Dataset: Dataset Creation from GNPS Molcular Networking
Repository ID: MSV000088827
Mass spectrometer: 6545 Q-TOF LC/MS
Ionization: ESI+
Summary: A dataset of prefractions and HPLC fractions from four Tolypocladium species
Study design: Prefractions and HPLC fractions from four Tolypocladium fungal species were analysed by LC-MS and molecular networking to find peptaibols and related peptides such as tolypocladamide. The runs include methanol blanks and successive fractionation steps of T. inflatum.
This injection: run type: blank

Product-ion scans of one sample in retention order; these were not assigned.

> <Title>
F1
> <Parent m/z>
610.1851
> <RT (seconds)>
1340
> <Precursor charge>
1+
(73.047; 7)
(221.083; 27)
(222.086; 5)
(267.001; 6)
(281.051; 14)
(282.052; 9)
(355.069; 100)
(356.071; 44)
(357.069; 20)
(371.101; 7)
(415.036; 8)
(416.036; 4)
(577.122; 6)
(610.183; 17)
END

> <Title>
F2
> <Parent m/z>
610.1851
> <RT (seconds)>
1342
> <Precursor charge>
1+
(73.046; 10)
(147.065; 9)
(148.063; 8)
(221.083; 26)
(222.085; 6)
(281.051; 21)
(355.039; 4)
(355.070; 100)
(356.071; 46)
(357.066; 23)
(358.066; 10)
(372.095; 7)
(400.983; 8)
(490.047; 5)
(577.127; 7)
(610.185; 9)
END

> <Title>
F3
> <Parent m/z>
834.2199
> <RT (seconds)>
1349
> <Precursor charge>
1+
(73.047; 42)
(147.066; 7)
(207.032; 18)
(223.063; 35)
(224.064; 10)
(267.000; 32)
(267.999; 5)
(281.051; 60)
(282.051; 17)
(283.050; 8)
(297.082; 5)
(341.018; 34)
(342.019; 10)
(343.016; 10)
(355.070; 100)
(356.071; 40)
(357.068; 29)
(371.099; 8)
(429.087; 10)
(430.088; 5)
(431.091; 4)
END

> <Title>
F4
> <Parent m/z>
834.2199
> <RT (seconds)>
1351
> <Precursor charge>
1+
(73.047; 27)
(147.065; 6)
(207.032; 7)
(223.063; 38)
(224.063; 5)
(225.061; 5)
(267.000; 27)
(267.998; 6)
(281.051; 62)
(282.050; 21)
(283.048; 10)
(297.082; 8)
(298.083; 4)
(341.016; 22)
(342.017; 6)
(343.017; 8)
(355.069; 100)
(356.071; 39)
(357.066; 16)
(371.102; 6)
(429.089; 9)
END

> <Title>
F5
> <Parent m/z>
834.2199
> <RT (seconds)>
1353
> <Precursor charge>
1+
(73.047; 5)
(223.062; 23)
(281.050; 18)
(297.081; 15)
(341.019; 4)
(355.070; 34)
(356.072; 10)
(357.066; 6)
(371.100; 100)
(372.101; 28)
(373.098; 16)
(429.088; 26)
(430.086; 7)
(445.120; 23)
(446.121; 12)
(834.215; 17)
END

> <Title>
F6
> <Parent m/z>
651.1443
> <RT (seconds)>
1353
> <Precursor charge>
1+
(73.046; 18)
(74.049; 5)
(147.066; 12)
(150.072; 6)
(207.032; 29)
(208.035; 7)
(209.029; 4)
(221.083; 100)
(222.087; 16)
(223.081; 11)
(281.048; 27)
(282.054; 5)
(295.104; 12)
(296.104; 12)
(341.017; 28)
(341.679; 5)
(342.019; 18)
(343.017; 5)
(355.069; 72)
(356.070; 21)
(401.980; 6)
(416.034; 4)
(429.089; 51)
(430.089; 23)
(431.086; 8)
(432.086; 13)
(475.002; 6)
(489.054; 10)
END

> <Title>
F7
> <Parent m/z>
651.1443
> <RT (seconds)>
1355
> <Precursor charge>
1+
(73.047; 6)
(147.064; 30)
(148.065; 6)
(207.032; 12)
(208.029; 5)
(221.084; 100)
(222.086; 18)
(223.081; 4)
(267.000; 6)
(281.052; 24)
(282.050; 6)
(295.100; 35)
(296.104; 15)
(341.017; 26)
(342.017; 6)
(343.015; 7)
(355.069; 49)
(356.074; 25)
(357.069; 16)
(429.088; 36)
(430.088; 32)
(431.086; 15)
(489.053; 10)
(490.050; 4)
(491.049; 6)
END

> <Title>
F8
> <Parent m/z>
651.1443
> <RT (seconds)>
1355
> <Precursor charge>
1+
(73.047; 100)
(74.048; 5)
(147.066; 64)
(148.064; 6)
(149.063; 6)
(207.032; 18)
(209.028; 8)
(221.084; 50)
(223.085; 4)
(266.999; 11)
(268.998; 6)
(281.050; 16)
(282.050; 4)
(341.018; 23)
(342.019; 8)
(355.068; 15)
(400.982; 17)
(401.986; 10)
END

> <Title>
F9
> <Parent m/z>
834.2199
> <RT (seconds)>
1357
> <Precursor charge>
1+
(74.047; 5)
(223.062; 9)
(224.065; 6)
(281.050; 15)
(297.084; 7)
(341.018; 6)
(355.070; 30)
(356.069; 6)
(371.101; 100)
(372.103; 53)
(373.098; 16)
(429.089; 7)
(430.091; 13)
(445.118; 15)
(446.121; 9)
(505.082; 5)
(834.219; 13)
END

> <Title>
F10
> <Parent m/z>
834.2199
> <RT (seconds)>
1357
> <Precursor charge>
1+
(73.047; 100)
(74.048; 18)
(147.066; 13)
(194.993; 4)
(207.032; 51)
(208.032; 7)
(209.035; 6)
(221.085; 6)
(223.062; 9)
(267.000; 47)
(267.998; 16)
(268.995; 7)
(281.051; 76)
(282.053; 17)
(283.050; 18)
(326.966; 5)
(341.018; 9)
(355.069; 10)
END

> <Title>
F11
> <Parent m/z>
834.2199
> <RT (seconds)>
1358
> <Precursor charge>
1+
(73.047; 72)
(73.103; 5)
(147.065; 9)
(207.031; 15)
(221.086; 4)
(223.066; 23)
(224.065; 11)
(266.998; 29)
(267.999; 9)
(281.050; 48)
(282.051; 26)
(283.047; 22)
(297.080; 8)
(341.017; 21)
(342.019; 4)
(343.016; 4)
(355.070; 100)
(356.070; 50)
(357.067; 13)
(371.100; 7)
(373.988; 5)
(400.987; 4)
(401.992; 4)
(415.039; 12)
(429.089; 10)
(430.088; 7)
(431.088; 8)
END

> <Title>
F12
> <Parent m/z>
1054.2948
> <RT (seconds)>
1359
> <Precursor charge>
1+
(149.060; 5)
(207.035; 6)
(221.083; 54)
(281.050; 47)
(282.054; 9)
(283.054; 5)
(295.102; 22)
(296.102; 8)
(341.018; 8)
(355.070; 78)
(356.072; 44)
(357.069; 10)
(369.121; 6)
(429.086; 56)
(430.088; 27)
(431.087; 11)
(432.095; 7)
(503.107; 53)
(504.109; 26)
(505.105; 11)
(506.102; 5)
(577.126; 18)
(578.126; 13)
(803.179; 5)
(1037.264; 11)
(1038.258; 6)
(1039.262; 5)
(1054.295; 100)
END

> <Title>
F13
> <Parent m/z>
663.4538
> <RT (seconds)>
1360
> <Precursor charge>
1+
(57.070; 22)
(89.061; 4)
(327.078; 9)
(383.138; 14)
(439.201; 55)
(440.207; 13)
(495.266; 100)
(496.269; 42)
(497.270; 12)
(551.326; 13)
(552.332; 16)
(575.515; 4)
END

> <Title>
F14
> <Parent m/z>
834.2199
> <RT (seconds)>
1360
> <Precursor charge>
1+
(60.032; 5)
(73.047; 100)
(147.065; 11)
(207.034; 24)
(209.027; 5)
(210.032; 5)
(221.083; 5)
(223.066; 5)
(224.064; 4)
(266.998; 19)
(267.998; 9)
(281.050; 28)
(282.054; 14)
(283.050; 5)
(324.986; 6)
(355.070; 11)
(356.067; 10)
END

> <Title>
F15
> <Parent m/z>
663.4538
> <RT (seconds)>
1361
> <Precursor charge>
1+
(57.070; 24)
(327.076; 9)
(383.142; 12)
(439.203; 39)
(440.208; 15)
(495.265; 100)
(496.267; 44)
(497.273; 4)
(551.327; 16)
(553.331; 6)
END

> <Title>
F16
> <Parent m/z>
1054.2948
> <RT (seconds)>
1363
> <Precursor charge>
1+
(221.084; 23)
(222.083; 7)
(281.050; 38)
(282.048; 6)
(295.101; 21)
(296.103; 13)
(324.982; 5)
(341.015; 11)
(355.020; 6)
(355.069; 95)
(356.071; 22)
(357.066; 10)
(369.116; 6)
(371.126; 5)
(429.088; 49)
(430.088; 19)
(431.086; 9)
(503.106; 34)
(504.107; 13)
(505.108; 15)
(577.120; 5)
(578.122; 9)
(579.112; 8)
(1037.258; 4)
(1039.268; 4)
(1040.262; 7)
(1054.295; 100)
END

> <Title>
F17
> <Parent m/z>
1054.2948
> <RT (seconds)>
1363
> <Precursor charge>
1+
(73.047; 100)
(147.066; 52)
(207.032; 38)
(208.031; 6)
(221.083; 73)
(222.085; 16)
(223.083; 7)
(266.999; 33)
(281.051; 65)
(282.051; 18)
(283.050; 8)
(326.965; 17)
(341.016; 37)
(342.018; 6)
(343.015; 10)
(355.070; 24)
(356.072; 8)
(357.069; 6)
(400.982; 14)
(415.036; 6)
(416.033; 4)
(417.034; 4)
END

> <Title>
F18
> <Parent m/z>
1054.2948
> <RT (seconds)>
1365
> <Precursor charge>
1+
(147.065; 8)
(221.083; 50)
(222.082; 8)
(266.999; 9)
(279.065; 4)
(281.051; 33)
(282.051; 11)
(295.101; 13)
(296.104; 5)
(341.018; 9)
(355.070; 100)
(356.070; 31)
(357.071; 6)
(369.123; 5)
(429.088; 56)
(430.084; 7)
(431.087; 8)
(432.092; 6)
(503.108; 46)
(504.109; 9)
(577.130; 8)
(578.126; 12)
(727.160; 4)
(1024.235; 5)
(1037.270; 6)
(1054.293; 42)
END

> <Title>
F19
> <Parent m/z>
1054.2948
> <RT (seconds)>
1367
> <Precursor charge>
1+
(73.046; 4)
(147.065; 4)
(221.084; 45)
(222.081; 6)
(281.051; 45)
(282.052; 11)
(295.104; 14)
(296.105; 8)
(297.098; 6)
(342.014; 8)
(355.070; 95)
(356.067; 18)
(357.071; 17)
(358.072; 7)
(369.120; 19)
(429.088; 56)
(430.089; 15)
(431.084; 12)
(443.137; 10)
(503.108; 72)
(504.106; 15)
(505.102; 21)
(536.954; 4)
(577.126; 14)
(578.123; 4)
(725.162; 6)
(1054.294; 100)
END

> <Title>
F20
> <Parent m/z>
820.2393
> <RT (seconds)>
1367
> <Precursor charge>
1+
(223.065; 6)
(266.998; 6)
(268.032; 5)
(281.050; 19)
(282.054; 5)
(297.081; 13)
(341.017; 8)
(341.055; 9)
(342.057; 4)
(355.070; 57)
(356.069; 19)
(357.068; 19)
(371.100; 100)
(372.102; 32)
(373.100; 18)
(374.101; 4)
(415.071; 7)
(429.088; 36)
(430.088; 14)
(431.089; 8)
(445.121; 29)
(446.121; 16)
(447.118; 16)
(489.093; 5)
(503.111; 7)
(504.102; 7)
END

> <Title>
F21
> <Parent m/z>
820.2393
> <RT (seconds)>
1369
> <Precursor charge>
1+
(71.085; 8)
(73.047; 62)
(75.044; 5)
(147.066; 23)
(207.033; 11)
(221.083; 4)
(222.086; 5)
(223.064; 14)
(224.065; 7)
(266.999; 41)
(267.035; 7)
(267.999; 18)
(268.997; 8)
(281.051; 48)
(282.051; 12)
(283.048; 7)
(326.967; 6)
(341.018; 72)
(341.053; 10)
(342.020; 32)
(343.017; 13)
(355.070; 100)
(356.071; 29)
(357.070; 20)
(372.103; 8)
(417.039; 5)
(429.085; 10)
END

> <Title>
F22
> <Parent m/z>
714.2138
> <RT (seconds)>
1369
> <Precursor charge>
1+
(207.031; 20)
(253.019; 15)
(281.052; 22)
(298.081; 16)
(327.036; 28)
(328.038; 18)
(341.020; 51)
(341.058; 21)
(342.014; 17)
(355.069; 100)
(356.070; 49)
(372.101; 19)
(372.987; 21)
(386.967; 21)
(387.041; 22)
(400.983; 18)
(401.019; 31)
(402.016; 18)
(415.034; 30)
(416.037; 27)
(429.088; 19)
(432.994; 16)
(446.972; 49)
(447.046; 19)
(460.989; 38)
(461.021; 25)
(522.030; 22)
(714.210; 16)
END

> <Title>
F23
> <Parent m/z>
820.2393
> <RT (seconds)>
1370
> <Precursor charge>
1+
(147.066; 8)
(221.083; 5)
(223.064; 11)
(281.052; 16)
(282.051; 7)
(297.082; 14)
(298.082; 6)
(341.018; 10)
(341.053; 9)
(342.017; 6)
(342.053; 5)
(355.069; 55)
(356.070; 30)
(357.072; 7)
(371.101; 100)
(372.102; 45)
(373.101; 15)
(374.103; 7)
(415.072; 11)
(429.089; 29)
(430.089; 10)
(431.091; 13)
(445.119; 42)
(446.123; 22)
(447.120; 7)
(448.113; 6)
(504.108; 12)
(505.106; 6)
END

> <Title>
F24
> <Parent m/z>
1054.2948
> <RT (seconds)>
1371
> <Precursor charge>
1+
(73.046; 20)
(87.091; 5)
(147.063; 6)
(221.085; 15)
(222.089; 9)
(280.988; 4)
(281.051; 27)
(282.051; 6)
(295.101; 37)
(355.069; 100)
(356.070; 48)
(357.067; 9)
(369.122; 10)
(429.088; 33)
(430.090; 10)
(431.083; 4)
(503.108; 34)
(504.110; 19)
(505.104; 7)
(577.122; 11)
(801.188; 8)
(1021.233; 8)
(1037.260; 7)
(1038.277; 9)
(1039.264; 5)
(1054.293; 68)
END

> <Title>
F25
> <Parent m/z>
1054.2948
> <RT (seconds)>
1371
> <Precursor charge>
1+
(73.047; 100)
(74.049; 10)
(74.097; 5)
(147.065; 44)
(207.032; 50)
(221.084; 77)
(222.085; 21)
(223.082; 6)
(266.999; 26)
(267.997; 8)
(281.050; 55)
(282.051; 14)
(283.047; 9)
(326.965; 16)
(327.966; 7)
(341.019; 35)
(342.016; 6)
(343.012; 8)
(355.070; 26)
(356.070; 16)
(400.982; 9)
(415.037; 7)
END

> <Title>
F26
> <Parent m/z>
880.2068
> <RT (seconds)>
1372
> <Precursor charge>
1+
(73.048; 57)
(75.044; 7)
(147.067; 27)
(207.034; 8)
(221.085; 10)
(223.065; 19)
(224.065; 7)
(267.001; 33)
(268.003; 11)
(269.006; 6)
(281.053; 70)
(282.055; 18)
(283.055; 7)
(326.970; 6)
(327.005; 7)
(341.021; 77)
(341.054; 12)
(342.021; 22)
(343.020; 16)
(355.072; 100)
(356.073; 30)
(357.072; 17)
(371.105; 14)
(400.988; 7)
(415.041; 8)
(429.093; 14)
(430.093; 6)
(431.090; 8)
END

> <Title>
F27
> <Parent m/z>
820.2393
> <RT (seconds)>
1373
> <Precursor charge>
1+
(73.048; 12)
(221.086; 10)
(281.053; 35)
(305.060; 9)
(341.021; 13)
(341.056; 11)
(343.048; 11)
(355.071; 100)
(355.415; 7)
(356.070; 31)
(357.070; 45)
(358.061; 10)
(371.102; 75)
(372.104; 36)
(373.097; 9)
(415.038; 10)
(415.058; 12)
(415.915; 6)
(416.036; 6)
(429.091; 71)
(430.095; 16)
(431.090; 17)
(432.086; 4)
(445.123; 37)
(446.124; 17)
(447.117; 13)
(504.114; 5)
(820.244; 10)
END

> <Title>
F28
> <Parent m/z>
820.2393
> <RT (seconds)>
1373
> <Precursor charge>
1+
(73.048; 100)
(73.071; 5)
(74.047; 10)
(147.067; 27)
(207.033; 27)
(250.973; 6)
(267.001; 31)
(281.053; 30)
(282.052; 14)
(341.021; 11)
(355.072; 15)
(663.946; 5)
END

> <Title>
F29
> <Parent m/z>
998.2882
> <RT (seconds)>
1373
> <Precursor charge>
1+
(221.084; 8)
(223.063; 10)
(281.051; 26)
(282.050; 5)
(341.018; 5)
(355.069; 40)
(356.070; 15)
(358.071; 5)
(371.101; 100)
(372.101; 31)
(373.099; 12)
(429.089; 44)
(430.091; 22)
(431.086; 9)
(445.120; 49)
(446.122; 18)
(447.120; 10)
(503.107; 20)
(504.107; 13)
(505.106; 12)
(519.139; 6)
(520.141; 6)
(963.252; 4)
(965.250; 6)
(998.284; 21)
END

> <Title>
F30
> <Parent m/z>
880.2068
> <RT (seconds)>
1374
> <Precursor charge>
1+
(73.047; 98)
(147.066; 22)
(196.104; 13)
(207.032; 16)
(221.082; 6)
(223.063; 28)
(224.064; 8)
(225.057; 13)
(226.059; 11)
(267.000; 29)
(267.034; 20)
(267.996; 14)
(269.001; 11)
(281.051; 40)
(282.054; 26)
(341.017; 100)
(342.013; 15)
(343.021; 8)
(355.070; 94)
(356.071; 44)
(357.066; 19)
(358.067; 12)
(401.985; 7)
(413.056; 7)
(429.088; 18)
(430.086; 8)
(431.085; 7)
(520.950; 7)
END

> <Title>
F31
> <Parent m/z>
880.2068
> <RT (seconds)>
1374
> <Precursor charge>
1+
(73.047; 100)
(74.048; 8)
(133.050; 10)
(147.065; 22)
(149.044; 5)
(207.031; 17)
(208.028; 6)
(266.998; 32)
(267.998; 6)
(281.051; 30)
(282.054; 10)
(341.018; 17)
(355.068; 12)
(400.987; 9)
END

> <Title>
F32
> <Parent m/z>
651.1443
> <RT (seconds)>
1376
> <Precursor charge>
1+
(73.047; 18)
(147.065; 20)
(207.032; 21)
(221.084; 100)
(222.087; 27)
(281.051; 18)
(282.049; 4)
(295.102; 13)
(296.105; 5)
(341.017; 13)
(342.020; 10)
(343.015; 8)
(355.070; 41)
(356.074; 12)
(357.067; 10)
(400.986; 5)
(429.088; 59)
(430.091; 16)
(431.086; 16)
(432.083; 10)
(475.000; 8)
(489.055; 14)
(491.056; 4)
END

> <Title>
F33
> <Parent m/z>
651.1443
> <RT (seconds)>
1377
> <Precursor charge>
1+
(73.047; 25)
(147.065; 10)
(207.032; 36)
(208.034; 7)
(221.085; 100)
(222.086; 35)
(223.083; 16)
(281.052; 31)
(282.049; 8)
(295.103; 29)
(341.018; 33)
(342.017; 14)
(355.069; 88)
(356.070; 30)
(357.070; 15)
(358.065; 6)
(400.987; 10)
(401.982; 10)
(415.035; 10)
(416.038; 7)
(417.032; 6)
(429.090; 71)
(430.090; 33)
(431.087; 52)
(475.001; 6)
(489.057; 10)
(490.056; 6)
(491.053; 6)
END

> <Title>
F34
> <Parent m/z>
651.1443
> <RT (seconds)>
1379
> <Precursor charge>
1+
(73.047; 26)
(147.065; 27)
(207.032; 25)
(208.032; 5)
(221.083; 100)
(222.086; 25)
(223.083; 8)
(266.997; 4)
(281.049; 21)
(283.049; 5)
(295.101; 27)
(296.104; 12)
(341.018; 62)
(342.020; 11)
(355.069; 87)
(356.071; 27)
(357.072; 9)
(359.058; 4)
(400.983; 24)
(429.088; 83)
(430.089; 34)
(431.086; 25)
(432.085; 13)
(475.006; 8)
(476.999; 5)
(489.054; 18)
(490.055; 11)
(491.052; 5)
END

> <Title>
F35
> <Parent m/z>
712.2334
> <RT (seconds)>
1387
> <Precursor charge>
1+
(199.245; 3)
(221.087; 3)
(223.086; 5)
(267.289; 3)
(281.047; 31)
(335.650; 1)
(341.326; 5)
(350.770; 2)
(355.072; 2)
(356.074; 9)
(365.862; 7)
(401.023; 5)
(429.082; 9)
(430.089; 5)
(475.076; 6)
(489.053; 12)
(597.967; 8)
(640.947; 5)
(712.234; 100)
END

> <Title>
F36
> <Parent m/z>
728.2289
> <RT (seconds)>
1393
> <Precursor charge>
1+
(223.063; 26)
(224.064; 5)
(225.060; 5)
(281.049; 21)
(297.081; 31)
(298.081; 7)
(355.070; 79)
(356.071; 39)
(357.067; 13)
(371.101; 100)
(372.102; 37)
(373.101; 19)
(374.095; 7)
(429.089; 35)
(430.089; 17)
(431.088; 12)
(445.118; 5)
(728.229; 32)
END

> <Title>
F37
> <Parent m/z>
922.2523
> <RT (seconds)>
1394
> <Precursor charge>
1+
(59.061; 19)
(73.047; 100)
(179.000; 9)
(207.032; 31)
(209.011; 15)
(218.141; 12)
(221.085; 4)
(267.000; 46)
(267.034; 11)
(281.052; 83)
(283.049; 10)
(296.983; 9)
(326.962; 17)
(341.018; 9)
(342.019; 4)
(355.067; 26)
(475.000; 12)
(476.959; 6)
(639.490; 16)
(677.974; 21)
END

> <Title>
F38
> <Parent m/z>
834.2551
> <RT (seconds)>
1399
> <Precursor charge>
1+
(73.047; 100)
(74.048; 7)
(147.065; 19)
(207.032; 12)
(208.033; 6)
(223.062; 8)
(266.999; 33)
(267.999; 8)
(281.051; 38)
(282.052; 11)
(283.048; 4)
(324.988; 4)
(341.016; 19)
(342.018; 5)
(343.015; 4)
(355.071; 11)
(356.070; 4)
END

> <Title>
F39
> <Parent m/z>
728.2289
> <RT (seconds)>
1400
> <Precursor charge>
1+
(73.047; 53)
(147.065; 7)
(207.032; 23)
(208.032; 10)
(221.084; 10)
(223.063; 68)
(224.064; 19)
(225.063; 5)
(266.999; 27)
(267.998; 9)
(281.051; 100)
(282.051; 32)
(283.048; 12)
(341.017; 35)
(342.016; 14)
(355.069; 93)
(356.070; 41)
(357.067; 23)
(358.067; 7)
(429.089; 20)
(430.086; 6)
END

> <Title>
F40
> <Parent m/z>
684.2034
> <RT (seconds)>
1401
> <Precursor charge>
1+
(73.047; 9)
(147.066; 7)
(207.032; 6)
(221.084; 24)
(222.084; 8)
(281.051; 12)
(295.102; 12)
(341.019; 22)
(342.022; 4)
(343.018; 4)
(355.069; 44)
(356.069; 26)
(357.066; 8)
(429.089; 100)
(430.089; 40)
(431.088; 29)
(432.087; 11)
(489.055; 4)
(684.202; 34)
END

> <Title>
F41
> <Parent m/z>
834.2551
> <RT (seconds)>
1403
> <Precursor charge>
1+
(73.047; 69)
(74.050; 6)
(147.067; 34)
(149.062; 6)
(207.032; 15)
(209.066; 4)
(221.083; 9)
(223.061; 17)
(224.063; 6)
(266.999; 33)
(267.997; 17)
(281.051; 57)
(282.050; 9)
(283.048; 11)
(339.036; 5)
(341.018; 80)
(342.018; 21)
(343.017; 20)
(355.070; 100)
(356.070; 65)
(357.068; 38)
(371.102; 4)
(415.035; 10)
(429.091; 15)
(431.084; 8)
END

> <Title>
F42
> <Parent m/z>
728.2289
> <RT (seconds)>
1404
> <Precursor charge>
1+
(59.050; 10)
(71.085; 13)
(73.047; 100)
(147.066; 28)
(207.032; 42)
(208.031; 21)
(223.065; 62)
(224.070; 18)
(225.057; 18)
(266.998; 49)
(281.050; 63)
(282.050; 31)
(298.968; 11)
(326.964; 14)
(329.963; 16)
(341.018; 44)
(342.016; 28)
(355.071; 71)
(356.072; 28)
(357.066; 12)
(373.100; 16)
(386.966; 17)
(402.980; 12)
(429.087; 13)
(459.975; 13)
(460.944; 13)
(461.950; 18)
(520.957; 11)
END

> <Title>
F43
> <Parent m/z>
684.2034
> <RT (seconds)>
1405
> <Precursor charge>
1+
(73.047; 100)
(74.049; 8)
(147.065; 55)
(148.063; 7)
(207.032; 29)
(221.083; 35)
(222.085; 10)
(223.087; 5)
(266.999; 21)
(267.999; 6)
(281.050; 16)
(341.017; 67)
(342.018; 30)
(343.015; 12)
(355.070; 16)
(356.070; 5)
(400.984; 7)
(401.982; 4)
(429.085; 8)
(430.087; 5)
(475.001; 9)
END

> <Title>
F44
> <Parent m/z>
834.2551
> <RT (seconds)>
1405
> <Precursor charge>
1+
(223.067; 4)
(281.053; 23)
(283.048; 4)
(297.082; 7)
(298.083; 8)
(341.017; 13)
(355.069; 100)
(356.070; 44)
(357.069; 15)
(371.101; 24)
(372.102; 6)
(373.097; 4)
(429.088; 64)
(430.091; 31)
(431.085; 13)
(445.119; 11)
(446.117; 8)
(489.092; 4)
(503.107; 12)
(504.107; 11)
(505.101; 9)
(834.258; 5)
END

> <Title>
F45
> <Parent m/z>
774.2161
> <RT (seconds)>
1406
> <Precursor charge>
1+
(73.047; 100)
(74.049; 9)
(75.043; 5)
(91.037; 5)
(95.085; 6)
(147.066; 11)
(148.065; 11)
(163.061; 10)
(193.013; 6)
(207.032; 16)
(207.067; 5)
(222.085; 5)
(237.080; 44)
(238.080; 15)
(239.076; 9)
(266.999; 8)
(268.001; 5)
(281.051; 15)
(282.049; 11)
(283.045; 4)
(326.965; 15)
(328.965; 4)
(341.020; 10)
END

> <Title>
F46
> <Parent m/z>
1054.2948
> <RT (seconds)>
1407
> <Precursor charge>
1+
(73.047; 17)
(147.065; 22)
(148.066; 13)
(207.032; 29)
(221.085; 100)
(222.084; 13)
(266.997; 7)
(268.001; 6)
(281.050; 100)
(282.052; 19)
(283.047; 22)
(295.103; 35)
(296.107; 7)
(326.964; 8)
(341.018; 34)
(342.021; 8)
(343.016; 10)
(355.070; 84)
(356.070; 33)
(357.067; 20)
(369.122; 7)
(400.985; 7)
(415.035; 15)
(416.039; 10)
(429.087; 35)
(430.089; 21)
(489.051; 9)
(503.107; 16)
END

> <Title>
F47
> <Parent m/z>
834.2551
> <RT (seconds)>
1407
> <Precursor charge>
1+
(147.067; 7)
(223.065; 7)
(224.062; 8)
(281.050; 19)
(296.110; 4)
(298.077; 5)
(299.079; 4)
(355.070; 92)
(356.071; 30)
(357.066; 5)
(358.067; 7)
(371.098; 31)
(373.099; 9)
(387.042; 5)
(415.039; 6)
(429.087; 100)
(430.089; 35)
(431.083; 30)
(445.115; 4)
(447.112; 6)
(448.116; 7)
(503.107; 16)
(504.103; 9)
(536.997; 5)
(577.127; 6)
(834.254; 5)
END

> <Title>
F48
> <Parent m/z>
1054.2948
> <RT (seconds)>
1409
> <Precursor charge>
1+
(73.047; 100)
(147.066; 70)
(148.065; 12)
(149.063; 7)
(207.032; 40)
(208.033; 16)
(209.031; 7)
(221.084; 81)
(222.085; 17)
(266.999; 29)
(268.001; 6)
(281.050; 59)
(282.050; 15)
(283.049; 6)
(326.966; 11)
(327.967; 5)
(341.018; 53)
(342.020; 12)
(343.015; 6)
(355.068; 33)
(356.072; 10)
(357.069; 4)
(400.985; 7)
END

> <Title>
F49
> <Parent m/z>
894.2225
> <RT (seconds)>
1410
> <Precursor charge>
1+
(73.047; 30)
(147.066; 17)
(207.031; 8)
(221.083; 9)
(223.063; 13)
(266.998; 24)
(268.000; 6)
(268.998; 5)
(281.051; 43)
(282.053; 12)
(297.082; 5)
(341.017; 52)
(342.016; 16)
(343.017; 10)
(355.069; 100)
(356.070; 40)
(357.070; 17)
(371.101; 11)
(400.984; 7)
(401.985; 4)
(429.089; 12)
(430.088; 7)
END

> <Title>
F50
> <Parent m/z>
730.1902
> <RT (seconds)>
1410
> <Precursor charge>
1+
(73.047; 14)
(147.065; 25)
(207.033; 12)
(207.067; 18)
(221.083; 17)
(281.049; 100)
(281.084; 18)
(282.052; 28)
(283.050; 17)
(341.017; 42)
(341.054; 15)
(342.019; 16)
(343.056; 17)
(355.068; 61)
(356.070; 21)
(415.036; 53)
(415.073; 34)
(416.036; 14)
(429.088; 63)
(430.088; 48)
(431.089; 14)
(489.092; 55)
(490.093; 28)
(491.090; 21)
(503.107; 27)
(504.109; 22)
(505.107; 12)
(730.191; 77)
END

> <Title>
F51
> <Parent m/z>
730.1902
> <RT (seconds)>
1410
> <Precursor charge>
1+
(73.047; 100)
(74.047; 7)
(147.065; 49)
(148.068; 18)
(207.032; 35)
(207.067; 24)
(208.037; 5)
(208.070; 7)
(221.085; 26)
(222.085; 6)
(266.999; 20)
(267.034; 12)
(281.051; 76)
(282.051; 25)
(283.050; 9)
(324.984; 6)
(326.966; 27)
(327.965; 11)
(341.017; 73)
(341.052; 16)
(342.019; 20)
(342.055; 6)
(343.016; 20)
(355.068; 11)
(400.984; 5)
(415.036; 22)
(416.038; 12)
(417.033; 11)
END
